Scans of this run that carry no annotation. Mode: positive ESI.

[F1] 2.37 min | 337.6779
msms = {82.029: 8, 130.049: 11, 143.117: 44, 144.118: 11, 147.075: 24, 166.094: 8, 171.092: 15, 171.114: 61, 183.145: 8, 226.067: 7, 227.104: 10, 233.125: 11, 238.048: 6, 240.167: 7, 244.127: 100, 245.132: 11, 246.136: 8, 261.126: 9}

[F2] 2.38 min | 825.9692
msms = {241.898: 14, 243.086: 16, 245.890: 25, 247.899: 10, 250.917: 10, 252.929: 13, 265.943: 11, 305.142: 11, 367.169: 12, 392.177: 9, 451.915: 14, 469.932: 16, 545.958: 14, 561.915: 11, 601.195: 12, 601.312: 11, 695.970: 9, 825.960: 100}

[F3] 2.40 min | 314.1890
msms = {102.057: 100, 130.044: 49, 131.103: 31, 186.123: 26, 188.095: 55, 199.111: 34, 203.033: 27, 211.202: 31, 217.121: 33, 227.098: 78, 229.156: 34, 231.148: 26, 244.116: 34, 251.145: 36, 258.161: 26, 272.130: 44, 272.148: 36, 304.173: 41}

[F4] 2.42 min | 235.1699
msms = {123.094: 8, 129.099: 20, 177.020: 8, 180.102: 8, 199.066: 7, 219.044: 15, 229.996: 14, 230.125: 13, 235.167: 100}

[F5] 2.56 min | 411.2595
msms = {139.121: 20, 144.094: 18, 154.100: 28, 169.135: 36, 181.080: 16, 197.125: 36, 209.138: 18, 215.138: 91, 216.104: 15, 252.165: 15, 294.189: 17, 298.175: 35, 319.170: 15, 349.039: 15, 369.229: 17, 395.102: 19, 409.248: 16, 411.264: 100}

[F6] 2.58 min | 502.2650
msms = {120.081: 16, 186.130: 10, 206.096: 12, 211.153: 10, 217.122: 13, 222.127: 15, 240.136: 15, 241.128: 21, 263.141: 40, 275.083: 9, 293.065: 9, 293.113: 13, 295.104: 10, 304.152: 11, 359.203: 23, 387.207: 27, 474.224: 10, 502.269: 100}

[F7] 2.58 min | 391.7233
msms = {130.055: 16, 131.055: 9, 147.079: 22, 149.061: 10, 170.040: 12, 183.061: 9, 200.137: 100, 212.145: 9, 213.092: 9, 227.086: 9, 228.132: 22, 231.086: 10, 274.106: 9, 308.199: 39, 313.100: 12, 318.174: 11, 323.200: 9, 330.211: 10}

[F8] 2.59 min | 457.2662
msms = {90.905: 20, 97.021: 19, 120.084: 29, 132.107: 27, 133.060: 18, 175.079: 22, 197.128: 54, 226.120: 84, 229.078: 18, 231.165: 32, 242.133: 30, 243.134: 27, 357.209: 57, 387.080: 18, 439.204: 19, 455.221: 27, 455.255: 23, 457.272: 100}

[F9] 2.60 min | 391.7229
msms = {84.043: 31, 88.103: 20, 116.072: 20, 130.046: 50, 131.036: 25, 147.073: 36, 183.085: 24, 200.138: 100, 201.153: 34, 211.105: 24, 228.138: 66, 248.128: 32, 255.039: 20, 308.195: 38, 310.178: 21, 326.200: 20, 329.083: 20, 330.175: 21}

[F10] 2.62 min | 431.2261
msms = {116.066: 21, 120.082: 38, 133.085: 26, 141.091: 29, 169.096: 25, 218.130: 23, 246.125: 28, 247.112: 35, 254.077: 26, 263.138: 50, 264.140: 24, 284.113: 27, 296.175: 29, 298.142: 22, 323.084: 23, 334.176: 22, 387.206: 21, 431.229: 100}

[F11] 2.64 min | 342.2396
msms = {86.099: 6, 116.070: 9, 133.084: 9, 147.079: 14, 154.088: 11, 167.158: 9, 183.164: 15, 195.075: 7, 211.141: 43, 226.119: 9, 229.152: 100, 230.102: 7, 230.148: 9, 248.143: 17, 298.166: 7, 302.147: 6, 340.058: 13, 342.244: 73}

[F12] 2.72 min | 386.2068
msms = {96.079: 14, 116.072: 14, 130.055: 12, 139.099: 19, 142.066: 12, 183.151: 16, 203.106: 20, 212.105: 13, 232.102: 13, 243.149: 59, 271.139: 25, 272.185: 16, 289.153: 59, 290.177: 16, 308.195: 16, 325.161: 14, 331.142: 13, 386.207: 100}

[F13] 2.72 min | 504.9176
msms = {101.071: 17, 104.055: 40, 110.071: 11, 133.025: 11, 150.057: 100, 152.051: 12, 181.098: 19, 236.122: 11, 249.127: 53, 266.120: 26, 269.107: 54, 276.109: 10, 278.150: 33, 296.162: 35, 317.178: 11, 363.175: 26, 397.164: 35, 503.266: 13}

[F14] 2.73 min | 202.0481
msms = {140.118: 10, 167.104: 10, 174.062: 14, 183.045: 8, 202.048: 100}

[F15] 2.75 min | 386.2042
msms = {86.079: 7, 96.082: 16, 102.092: 8, 106.050: 6, 140.066: 7, 146.093: 18, 171.112: 8, 173.122: 7, 184.110: 7, 197.127: 7, 217.109: 8, 233.005: 8, 243.146: 22, 266.126: 7, 271.136: 11, 289.148: 21, 290.163: 8, 386.206: 100}

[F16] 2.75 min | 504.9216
msms = {104.053: 32, 133.031: 26, 150.058: 100, 166.054: 14, 181.097: 13, 195.109: 19, 235.116: 47, 239.135: 13, 249.124: 48, 252.077: 15, 266.124: 11, 267.124: 12, 269.104: 55, 278.149: 21, 296.152: 19, 363.174: 16, 380.174: 21, 397.166: 31}

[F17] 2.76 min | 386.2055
msms = {96.079: 12, 146.095: 10, 203.101: 6, 210.091: 5, 243.146: 28, 244.117: 6, 244.149: 15, 245.158: 6, 267.116: 6, 271.144: 9, 272.146: 9, 289.154: 27, 290.156: 6, 304.101: 5, 313.195: 5, 317.034: 6, 326.020: 7, 386.206: 100}

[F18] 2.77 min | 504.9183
msms = {104.051: 30, 133.030: 12, 150.057: 100, 151.063: 15, 152.055: 13, 166.061: 19, 201.121: 13, 249.101: 21, 249.125: 32, 250.152: 17, 252.103: 14, 266.125: 14, 269.104: 32, 278.147: 29, 296.167: 19, 363.173: 14, 397.156: 29, 428.702: 21}

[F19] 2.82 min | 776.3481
msms = {203.100: 100, 204.103: 23, 225.131: 19, 249.137: 16, 340.081: 16, 340.145: 62, 366.141: 17, 383.204: 29, 411.190: 32, 428.199: 24, 463.238: 16, 530.276: 20, 574.255: 72, 575.246: 32, 599.291: 18, 651.930: 16, 674.329: 18, 776.346: 32}

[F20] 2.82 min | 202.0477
msms = {127.076: 15, 160.051: 20, 197.007: 9, 202.047: 100}

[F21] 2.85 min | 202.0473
msms = {112.114: 7, 159.114: 11, 165.090: 3, 177.960: 9, 202.047: 100}

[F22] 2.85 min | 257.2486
msms = {99.120: 28, 135.115: 15, 187.173: 19, 221.120: 14, 237.214: 15, 257.246: 100}

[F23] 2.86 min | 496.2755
msms = {102.051: 20, 183.149: 24, 184.079: 11, 223.095: 13, 227.113: 15, 238.112: 27, 242.157: 16, 252.132: 11, 253.108: 16, 266.114: 52, 267.093: 13, 267.122: 11, 269.173: 11, 351.199: 100, 358.046: 12, 379.193: 37, 380.210: 14, 496.282: 41}

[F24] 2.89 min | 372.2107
msms = {86.099: 50, 116.066: 44, 120.089: 47, 132.102: 50, 168.041: 39, 169.111: 39, 183.149: 53, 188.150: 45, 189.071: 53, 201.128: 39, 213.085: 88, 214.123: 40, 229.158: 40, 230.120: 100, 233.091: 47, 245.129: 49, 284.141: 63, 285.197: 42}

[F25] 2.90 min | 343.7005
msms = {116.064: 6, 129.113: 5, 149.097: 3, 157.108: 8, 169.109: 5, 186.129: 3, 197.101: 8, 214.126: 15, 229.064: 3, 229.155: 100, 230.112: 4, 230.160: 21, 232.141: 3, 299.094: 6, 310.200: 4, 311.175: 7, 333.129: 5, 334.228: 3}

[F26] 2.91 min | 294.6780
msms = {86.098: 16, 116.072: 100, 117.069: 8, 121.099: 7, 146.061: 13, 164.085: 12, 189.069: 9, 217.101: 9, 218.120: 6, 221.113: 10, 235.155: 16, 247.125: 11, 250.093: 12, 251.153: 20, 263.118: 7, 263.150: 41, 264.144: 19, 271.026: 9}

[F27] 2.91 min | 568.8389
msms = {100.064: 2, 129.097: 3, 183.146: 3, 198.118: 2, 226.115: 5, 230.113: 100, 231.115: 11, 248.124: 3, 258.155: 2, 329.180: 8, 339.198: 4, 356.216: 2, 392.231: 2, 468.249: 7, 469.252: 5, 566.339: 2, 567.228: 3, 568.838: 3}

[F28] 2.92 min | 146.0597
msms = {104.011: 21, 118.066: 13, 123.013: 13, 146.057: 100}

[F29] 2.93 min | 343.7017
msms = {142.094: 5, 157.102: 7, 166.084: 5, 169.113: 12, 170.111: 6, 186.134: 11, 201.118: 5, 207.109: 7, 208.140: 7, 214.125: 21, 215.124: 9, 223.149: 7, 229.153: 100, 230.157: 18, 240.212: 5, 252.115: 8, 266.170: 6, 295.195: 6}

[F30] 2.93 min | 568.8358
msms = {169.131: 3, 197.128: 3, 214.150: 4, 226.119: 7, 227.117: 3, 228.168: 8, 230.112: 100, 231.113: 13, 329.183: 4, 329.216: 3, 339.199: 6, 340.162: 3, 453.243: 3, 468.243: 9, 469.235: 3, 555.300: 5, 566.331: 2, 567.308: 3}

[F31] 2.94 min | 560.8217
msms = {147.078: 100, 183.151: 25, 198.123: 19, 211.148: 43, 213.090: 24, 226.117: 25, 227.124: 21, 231.103: 23, 248.123: 76, 308.195: 22, 340.168: 28, 425.254: 28, 453.244: 27, 454.156: 20, 458.246: 17, 555.242: 19, 555.310: 90, 556.316: 30}

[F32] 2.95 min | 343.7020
msms = {112.089: 7, 154.099: 2, 157.107: 3, 169.108: 13, 170.106: 2, 183.146: 5, 186.135: 5, 197.103: 11, 214.128: 33, 215.128: 2, 217.132: 4, 229.154: 100, 230.156: 18, 294.152: 2, 295.186: 3, 310.191: 2, 311.177: 9, 343.707: 3}

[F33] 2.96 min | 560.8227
msms = {130.051: 19, 147.077: 64, 170.040: 16, 211.142: 30, 226.118: 20, 231.095: 18, 235.119: 16, 248.124: 71, 313.131: 28, 340.152: 15, 343.175: 14, 381.259: 19, 425.252: 17, 453.243: 38, 458.270: 14, 538.329: 18, 555.311: 100, 556.317: 43}

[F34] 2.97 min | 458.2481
msms = {116.073: 69, 169.115: 51, 188.085: 39, 197.120: 57, 202.130: 40, 215.140: 44, 217.125: 42, 246.138: 32, 251.120: 39, 263.143: 49, 360.186: 44, 360.209: 43, 362.186: 37, 364.230: 93, 417.090: 30, 433.266: 34, 455.206: 41, 458.243: 100}

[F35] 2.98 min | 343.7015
msms = {116.070: 3, 142.103: 4, 155.088: 6, 157.109: 3, 169.109: 17, 172.106: 4, 183.139: 6, 186.134: 5, 197.102: 14, 214.128: 22, 217.136: 4, 229.112: 10, 229.154: 100, 230.156: 11, 266.174: 3, 309.185: 3, 311.182: 11, 325.164: 4}

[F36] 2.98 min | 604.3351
msms = {130.050: 5, 147.076: 12, 173.128: 10, 183.150: 5, 201.125: 5, 211.140: 6, 226.116: 15, 248.122: 26, 249.124: 5, 340.159: 25, 341.164: 6, 409.242: 5, 425.253: 7, 453.249: 13, 458.258: 5, 555.314: 100, 556.315: 30, 557.315: 5}

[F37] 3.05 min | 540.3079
msms = {155.119: 8, 169.133: 8, 183.151: 8, 188.091: 6, 195.110: 14, 200.137: 44, 201.147: 7, 215.136: 100, 216.147: 15, 228.132: 48, 229.126: 8, 230.103: 6, 308.203: 13, 316.187: 13, 409.239: 9, 427.263: 8, 535.336: 7, 537.304: 10}

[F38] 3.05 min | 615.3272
msms = {147.075: 43, 173.126: 90, 181.097: 37, 191.077: 26, 198.123: 50, 226.115: 42, 245.131: 38, 248.125: 48, 266.123: 53, 273.131: 35, 340.161: 26, 341.183: 37, 342.168: 47, 342.193: 29, 427.258: 29, 555.313: 43, 556.319: 65, 577.293: 100}

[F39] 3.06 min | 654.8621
msms = {173.132: 33, 178.138: 40, 183.151: 100, 225.134: 35, 235.115: 47, 244.122: 38, 245.129: 71, 266.129: 35, 278.145: 34, 294.175: 50, 340.158: 94, 344.184: 43, 392.190: 36, 555.314: 43, 626.826: 34, 652.279: 43, 652.399: 42, 653.360: 100}

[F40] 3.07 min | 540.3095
msms = {86.097: 10, 173.129: 7, 183.111: 9, 200.138: 29, 201.133: 17, 211.145: 9, 212.102: 8, 215.137: 100, 216.135: 27, 228.134: 25, 308.200: 13, 316.186: 19, 340.155: 7, 391.230: 13, 425.235: 7, 426.256: 7, 427.253: 27, 444.236: 7}

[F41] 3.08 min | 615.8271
msms = {147.076: 41, 173.079: 31, 198.967: 35, 235.123: 58, 236.159: 43, 250.136: 31, 252.136: 31, 263.129: 33, 312.194: 33, 340.161: 71, 409.253: 30, 463.144: 30, 517.306: 33, 555.311: 100, 556.329: 49, 563.231: 35, 577.300: 81, 586.334: 33}

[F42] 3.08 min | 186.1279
msms = {109.083: 19, 161.099: 43, 163.113: 100, 163.919: 6, 164.117: 19, 180.015: 23, 186.127: 29}

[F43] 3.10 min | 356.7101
msms = {132.098: 9, 133.082: 9, 151.101: 9, 153.099: 7, 197.098: 7, 212.146: 8, 229.151: 100, 240.123: 11, 240.145: 47, 240.258: 12, 242.134: 9, 274.150: 9, 296.227: 10, 300.170: 13, 303.194: 8, 320.171: 12, 321.171: 9, 337.184: 9}

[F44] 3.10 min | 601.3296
msms = {155.080: 21, 226.119: 25, 244.131: 18, 245.134: 18, 248.126: 65, 277.167: 20, 300.189: 43, 308.194: 17, 340.155: 18, 407.238: 11, 409.160: 13, 409.241: 12, 458.252: 13, 484.283: 14, 540.281: 19, 555.318: 100, 556.312: 25, 601.329: 88}

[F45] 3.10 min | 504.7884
msms = {116.064: 7, 117.076: 6, 124.920: 5, 153.098: 6, 189.080: 9, 197.130: 15, 212.100: 8, 215.133: 8, 226.121: 11, 230.113: 100, 231.117: 32, 266.122: 6, 307.177: 10, 330.173: 5, 339.200: 13, 438.264: 6, 468.241: 10, 485.268: 7}

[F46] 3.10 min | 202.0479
msms = {162.025: 14, 202.048: 100}

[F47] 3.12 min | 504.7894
msms = {120.079: 4, 169.138: 6, 198.124: 4, 205.128: 4, 213.087: 7, 226.121: 4, 230.112: 100, 231.115: 18, 289.142: 5, 329.174: 4, 339.202: 11, 340.206: 5, 360.177: 4, 387.236: 4, 390.215: 4, 399.142: 4, 468.253: 10, 503.275: 4}

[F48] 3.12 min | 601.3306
msms = {183.150: 34, 184.145: 7, 203.144: 9, 211.145: 27, 217.130: 8, 226.118: 8, 261.143: 7, 268.157: 8, 277.163: 19, 278.156: 8, 284.138: 10, 300.191: 49, 447.259: 10, 513.287: 7, 555.286: 10, 555.315: 11, 556.331: 7, 601.331: 100}

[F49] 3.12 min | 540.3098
msms = {181.081: 11, 183.146: 10, 200.141: 36, 206.994: 12, 215.137: 100, 228.135: 32, 243.127: 11, 282.141: 17, 308.192: 12, 323.129: 11, 330.190: 17, 340.155: 21, 427.250: 96, 428.269: 15, 453.251: 17, 519.283: 12, 523.266: 11, 534.234: 11}

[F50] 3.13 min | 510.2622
msms = {104.051: 97, 106.050: 18, 110.074: 23, 120.081: 61, 155.091: 32, 166.085: 100, 171.115: 22, 209.087: 18, 229.152: 29, 235.107: 32, 266.130: 31, 278.153: 35, 296.157: 35, 297.121: 63, 298.129: 33, 315.154: 22, 345.162: 21, 363.183: 21}

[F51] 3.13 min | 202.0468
msms = {178.951: 10, 200.024: 10, 202.045: 100}

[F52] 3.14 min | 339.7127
msms = {84.034: 8, 98.088: 8, 101.068: 6, 112.110: 11, 173.128: 11, 211.180: 15, 212.179: 13, 227.106: 9, 239.168: 35, 240.179: 9, 244.127: 100, 246.140: 10, 247.159: 6, 257.135: 10, 265.248: 8, 282.177: 7, 321.252: 8, 336.218: 22}

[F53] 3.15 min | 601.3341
msms = {110.069: 59, 129.061: 54, 134.067: 71, 164.085: 94, 183.145: 50, 202.115: 53, 205.097: 51, 211.134: 79, 211.152: 87, 277.090: 61, 277.166: 100, 300.195: 75, 304.143: 49, 314.142: 66, 487.252: 53, 488.303: 60, 489.274: 71, 555.304: 76}

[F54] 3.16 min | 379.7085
msms = {118.088: 100, 141.102: 12, 170.135: 16, 171.116: 20, 173.129: 15, 183.113: 16, 184.115: 12, 217.134: 55, 218.141: 13, 227.103: 46, 229.117: 24, 240.061: 12, 245.125: 35, 268.157: 29, 287.150: 13, 301.163: 11, 344.181: 31, 376.185: 14}

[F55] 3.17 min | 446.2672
msms = {152.103: 10, 183.149: 7, 195.115: 8, 198.124: 9, 226.120: 12, 229.153: 66, 230.157: 9, 235.114: 8, 295.136: 10, 297.162: 8, 323.132: 8, 326.206: 100, 327.213: 13, 332.202: 8, 334.179: 8, 352.133: 7, 367.162: 8, 425.253: 9}

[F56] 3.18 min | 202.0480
msms = {100.008: 8, 135.012: 7, 160.930: 3, 167.067: 6, 167.099: 3, 172.973: 8, 174.054: 10, 182.041: 8, 185.113: 9, 202.047: 100}

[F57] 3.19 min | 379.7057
msms = {102.055: 25, 118.088: 77, 120.094: 13, 130.055: 15, 143.118: 31, 171.116: 75, 174.128: 17, 184.113: 15, 199.105: 19, 217.135: 37, 218.133: 17, 227.103: 22, 245.127: 100, 246.138: 19, 268.163: 91, 288.173: 15, 342.171: 18, 344.188: 94}

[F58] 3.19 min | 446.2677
msms = {98.064: 8, 185.162: 11, 187.087: 8, 207.018: 8, 226.118: 23, 229.122: 31, 229.155: 53, 230.152: 17, 243.103: 13, 295.137: 8, 308.157: 9, 326.208: 100, 327.208: 32, 328.215: 9, 331.210: 8, 340.158: 19, 341.156: 12, 408.205: 8}

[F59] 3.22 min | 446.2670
msms = {183.148: 13, 184.079: 7, 199.136: 9, 211.144: 14, 226.111: 8, 229.154: 46, 271.097: 7, 312.175: 7, 326.146: 8, 326.205: 100, 327.207: 25, 339.141: 8, 340.039: 9, 340.154: 22, 408.148: 9, 409.220: 9, 409.249: 10, 422.267: 9}

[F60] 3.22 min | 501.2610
msms = {120.063: 7, 173.126: 12, 174.134: 6, 213.069: 6, 213.093: 6, 215.140: 8, 229.153: 5, 230.111: 100, 231.118: 11, 233.124: 14, 277.144: 7, 312.163: 8, 326.208: 20, 334.153: 6, 337.218: 10, 348.190: 17, 401.254: 5, 447.234: 8}

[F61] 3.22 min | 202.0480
msms = {106.047: 9, 169.932: 15, 185.083: 10, 202.048: 100}

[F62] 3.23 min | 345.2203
msms = {110.072: 24, 136.081: 2, 164.078: 2, 178.133: 10, 183.152: 5, 206.127: 5, 217.156: 2, 218.128: 3, 223.154: 37, 224.154: 4, 229.153: 100, 230.156: 14, 251.149: 49, 252.154: 9, 253.157: 2, 320.214: 4, 330.189: 4, 331.195: 3}

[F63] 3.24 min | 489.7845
msms = {173.127: 11, 201.120: 10, 202.127: 8, 226.085: 4, 226.118: 21, 229.155: 37, 230.157: 5, 243.106: 5, 312.161: 5, 326.208: 100, 327.206: 20, 328.213: 5, 340.159: 21, 341.161: 7, 425.242: 9, 436.210: 4, 453.239: 16, 454.255: 9}

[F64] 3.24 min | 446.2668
msms = {135.033: 32, 170.050: 26, 183.111: 33, 205.134: 26, 226.076: 18, 229.156: 88, 230.148: 32, 231.119: 28, 244.177: 29, 255.107: 16, 268.165: 20, 287.084: 18, 316.133: 30, 326.206: 100, 332.190: 27, 340.159: 32, 340.189: 27, 444.241: 17}

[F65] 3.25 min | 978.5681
msms = {173.127: 13, 226.117: 26, 229.158: 27, 308.195: 13, 326.205: 100, 326.239: 13, 327.207: 26, 340.167: 51, 346.150: 13, 425.250: 16, 453.243: 34, 454.247: 22, 522.271: 12, 540.299: 12, 635.353: 13, 636.356: 19, 653.370: 51, 978.568: 50}

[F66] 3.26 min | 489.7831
msms = {126.056: 4, 173.129: 27, 181.058: 4, 198.123: 10, 201.120: 8, 226.085: 4, 226.119: 25, 229.152: 47, 230.155: 6, 323.128: 6, 326.203: 100, 327.174: 5, 327.207: 23, 340.159: 23, 341.150: 7, 425.247: 6, 443.235: 4, 453.241: 14}

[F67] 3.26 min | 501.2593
msms = {173.126: 100, 213.081: 33, 215.133: 20, 226.119: 18, 229.150: 27, 230.110: 83, 232.126: 30, 233.127: 23, 262.121: 21, 301.180: 19, 326.202: 39, 334.139: 19, 348.194: 19, 360.151: 19, 421.131: 25, 425.262: 25, 453.243: 23, 478.185: 20}

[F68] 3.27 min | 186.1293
msms = {145.105: 10, 161.964: 13, 161.984: 14, 162.096: 14, 163.108: 29, 163.202: 6, 163.943: 20, 164.959: 10, 167.068: 15, 180.119: 19, 186.130: 100}

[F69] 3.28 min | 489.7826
msms = {173.126: 33, 189.123: 5, 201.123: 12, 226.118: 21, 229.152: 68, 230.109: 5, 230.159: 7, 243.105: 7, 312.163: 8, 326.207: 100, 327.213: 15, 328.212: 8, 340.156: 26, 341.158: 7, 436.212: 4, 453.239: 25, 453.376: 5, 454.247: 11}

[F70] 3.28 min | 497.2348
msms = {86.091: 34, 116.070: 100, 136.072: 28, 170.056: 18, 192.033: 24, 213.071: 30, 230.077: 30, 231.087: 17, 248.127: 20, 261.117: 35, 276.135: 24, 286.169: 17, 326.204: 31, 346.136: 19, 358.124: 34, 359.131: 24, 376.177: 26, 408.237: 17}

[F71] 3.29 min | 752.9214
msms = {215.138: 75, 226.122: 19, 316.181: 17, 331.173: 13, 340.159: 42, 399.137: 14, 409.245: 18, 420.188: 15, 425.254: 18, 427.220: 13, 436.213: 15, 453.242: 21, 527.292: 13, 540.268: 19, 636.361: 17, 653.357: 100, 654.362: 65, 655.365: 15}

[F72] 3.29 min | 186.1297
msms = {99.065: 52, 108.064: 43, 162.099: 35, 163.085: 33, 163.107: 100, 164.116: 60, 171.988: 26, 176.970: 40}

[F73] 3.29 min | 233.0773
msms = {173.012: 8, 188.100: 4, 191.066: 2, 209.040: 8, 227.995: 7, 233.075: 100}

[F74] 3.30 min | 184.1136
msms = {97.969: 14, 107.951: 8, 125.076: 14, 141.959: 12, 143.091: 12, 144.093: 10, 145.099: 11, 156.137: 25, 159.965: 20, 161.055: 14, 161.097: 40, 161.987: 11, 162.109: 14, 163.110: 32, 184.113: 100}

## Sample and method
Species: Staphylococcus aureus
Instrument: maXis
Preparation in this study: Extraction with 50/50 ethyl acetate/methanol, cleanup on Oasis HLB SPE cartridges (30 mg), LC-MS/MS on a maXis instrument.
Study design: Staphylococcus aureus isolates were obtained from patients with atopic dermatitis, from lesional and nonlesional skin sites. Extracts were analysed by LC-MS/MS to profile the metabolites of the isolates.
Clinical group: atopic dermatitis
Extract: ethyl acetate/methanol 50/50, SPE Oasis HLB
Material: bacterial isolate extract
Title: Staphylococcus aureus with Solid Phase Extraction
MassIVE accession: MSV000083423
